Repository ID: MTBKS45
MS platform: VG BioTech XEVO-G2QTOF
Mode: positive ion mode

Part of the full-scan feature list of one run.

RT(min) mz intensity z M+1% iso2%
4.27 369.097 4.7e2 - - -
4.27 351.017 4.5e2 - - -
4.27 413.019 3.6e2 - - -
4.27 503.117 3.9e2 - - -
4.27 703.149 7.8e2 - - -
4.27 395.006 7.6e2 - - -
4.27 358.116 6.2e2 - - -
4.27 735.069 5.2e2 - - -
4.27 275.054 4.4e2 1 30 -
4.27 209.044 6.1e2 - - -
4.27 679.164 5.9e2 - - -
4.27 231.066 5.6e2 - - -
4.27 680.152 3.6e2 - - -
4.27 394.001 3.3e2 - - -
4.28 1074.166 4.0e2 - - -
4.28 183.971 3.6e2 - - -
4.28 680.160 3.4e2 - - -
4.28 412.013 4.0e2 - - -
4.29 735.095 7.0e2 - - -
4.29 518.149 3.8e2 - - -
4.29 171.994 4.8e2 - - -
4.29 214.001 3.4e2 - - -
4.30 545.124 4.0e2 - - -
4.30 207.031 3.3e2 - - -
4.30 199.988 3.6e2 - - -
4.31 177.056 6.8e2 - - -
4.31 127.039 4.6e2 - - -
4.31 231.050 5.4e2 - - -
4.31 335.160 4.9e2 - - -
4.31 207.035 3.8e2 - - -
4.31 176.043 6.9e2 - - -
4.31 387.150 4.5e2 - - -
4.31 169.978 5.2e2 - - -
4.31 679.161 4.9e2 - - -
4.32 331.123 6.4e2 - - -
4.32 171.151 3.4e2 - - -
4.32 379.054 3.4e2 - - -
4.32 737.095 3.4e2 - - -
4.32 209.070 8.0e2 - - -
4.32 176.047 7.5e2 - - -
4.32 350.011 4.2e2 - - -
4.33 736.094 4.0e2 - - -
4.33 391.070 3.7e2 - - -
4.33 231.978 4.2e2 - - -
4.33 397.007 3.8e2 - - -
4.33 176.045 5.9e2 - - -
4.33 734.080 5.1e2 - - -
4.33 297.061 3.4e2 - - -
4.33 735.088 6.7e2 - - -
4.33 171.149 4.7e2 - - -
4.33 326.060 3.7e2 - - -
4.33 163.040 6.9e2 - - -
4.33 158.005 4.3e2 - - -
4.33 183.971 3.9e2 - - -
4.33 137.988 3.4e2 - - -
4.34 735.074 6.1e2 - - -
4.34 574.276 5.2e2 - - -
4.34 209.046 4.6e2 - - -
4.34 359.117 4.2e2 - - -
4.34 394.003 4.0e2 - - -
4.34 397.012 3.4e2 - - -
4.34 737.089 3.4e2 - - -
4.34 231.975 3.4e2 - - -
4.34 331.117 5.2e2 1 19 -
4.35 649.126 3.4e2 - - -
4.35 436.028 6.3e2 - - -
4.35 679.152 3.7e2 1 65 -
4.35 226.080 3.6e2 - - -
4.35 395.004 5.9e2 - - -
4.35 305.152 4.4e2 - - -
4.35 90.507 3.6e2 - - -
4.35 355.118 3.5e2 - - -
4.35 379.041 6.3e2 - - -
4.35 154.992 4.8e2 - - -
4.36 513.100 4.4e2 - - -
4.36 169.979 5.6e2 - - -
4.36 159.967 3.9e2 - - -
4.36 338.121 5.9e2 - - -
4.37 225.075 7.5e2 - - -
4.37 159.965 3.8e2 - - -
4.37 395.013 3.8e2 - - -
4.38 137.989 3.7e2 - - -
4.38 207.139 3.7e2 - - -
4.38 338.126 4.6e2 - - -
4.38 363.067 5.3e2 - - -
4.38 517.132 4.6e2 1 31 -
4.39 113.964 6.6e2 - - -
4.39 89.507 6.3e2 - - -
4.39 171.994 5.1e2 - - -
4.39 158.003 6.1e2 - - -
4.39 177.056 4.1e2 - - -
4.39 435.028 3.6e2 - - -
4.40 171.147 4.1e2 - - -
4.40 809.292 3.3e2 - - -
4.40 169.976 4.6e2 - - -
4.40 383.111 3.9e2 - - -
4.40 111.985 3.6e2 - - -
4.40 793.301 4.5e2 - - -
4.40 229.977 3.4e2 - - -
4.40 355.119 4.4e2 - - -
